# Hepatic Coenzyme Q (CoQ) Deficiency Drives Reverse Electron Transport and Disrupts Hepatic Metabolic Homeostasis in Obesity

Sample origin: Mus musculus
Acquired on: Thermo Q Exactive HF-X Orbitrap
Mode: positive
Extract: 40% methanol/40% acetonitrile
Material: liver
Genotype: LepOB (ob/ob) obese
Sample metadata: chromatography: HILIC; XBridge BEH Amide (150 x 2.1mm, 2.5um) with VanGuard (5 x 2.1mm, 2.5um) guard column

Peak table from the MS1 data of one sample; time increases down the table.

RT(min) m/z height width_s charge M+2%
6.92 276.156 1.3e5 7 - -
6.92 422.106 5.3e4 10 - -
6.92 139.123 4.4e4 132 - -
6.92 113.071 2.9e4 10 - -
6.92 163.123 2.8e4 354 - -
6.92 229.051 2.6e4 25 - -
6.92 196.145 2.3e4 42 - -
6.92 145.097 2.0e4 24 - -
6.92 189.124 1.6e4 7 - -
6.95 229.155 7.6e4 10 - -
6.95 221.139 2.1e4 45 - -
6.95 338.044 1.7e4 5 - -
6.97 265.960 6.7e4 11 - -
6.97 195.990 4.9e4 8 - -
6.97 191.980 4.7e4 9 - -
6.97 239.002 4.3e4 22 - -
6.97 277.993 4.2e4 11 - -
6.97 219.951 3.3e4 12 - -
6.97 203.053 2.7e4 26 - -
6.97 225.968 2.5e4 9 - -
6.97 231.066 2.4e4 21 - -
6.97 429.241 2.1e4 33 - -
6.97 316.965 2.1e4 7 - -
6.97 293.003 1.9e4 5 - -
6.97 317.985 1.9e4 9 - -
6.97 116.107 1.8e4 33 - -
6.97 316.189 1.8e4 20 - -
6.97 422.929 1.6e4 5 - -
6.99 210.899 1.3e5 121 - -
6.99 212.897 1.2e5 61 - -
6.99 86.061 9.8e4 9 - -
6.99 120.004 8.2e4 11 - -
6.99 107.071 7.5e4 41 - -
6.99 265.887 6.4e4 53 - -
6.99 169.059 5.9e4 5 - -
6.99 316.176 5.3e4 9 - -
6.99 235.982 4.6e4 11 - -
6.99 159.996 4.4e4 9 - -
6.99 381.298 3.0e4 21 - -
6.99 351.100 3.0e4 33 - -
